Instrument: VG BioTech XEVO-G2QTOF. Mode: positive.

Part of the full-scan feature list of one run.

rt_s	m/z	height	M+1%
326	1085.473	1.8e2	-
329	583.222	6.4e2	-
329	467.239	3.2e2	-
329	565.217	1.0e2	-
329	170.092	8.8e1	-
330	1201.458	2.0e3	62
330	503.263	1.1e3	-
330	169.086	1.1e3	-
330	1121.493	2.7e2	-
330	504.272	2.5e2	-
330	547.209	2.0e2	-
330	1086.478	9.6e1	-
331	468.246	1.6e2	-
332	1165.411	3.3e1	-
332	486.253	2.3e2	-
332	547.189	1.2e2	-
347	532.222	5.9e1	-
352	169.085	1.1e3	-
352	1169.460	7.5e2	100
352	469.258	6.0e2	-
352	1071.527	4.5e1	-
353	381.143	1.2e2	-
354	470.269	1.2e2	-
402	424.291	3.7e2	-
402	405.276	1.6e2	-
402	255.212	9.9e1	-
402	277.198	2.2e1	-
445	436.261	2.0e1	-
657	224.163	2.2e2	-
673	149.930	1.3e2	-
724	124.114	6.8e1	-
729	224.164	1.3e2	-
739	147.935	7.7e1	-
742	149.931	1.4e2	-
751	106.906	7.8e1	-
753	147.931	1.6e2	-
754	149.929	2.2e2	-
788	97.969	8.6e1	-
805	113.965	6.0e1	-
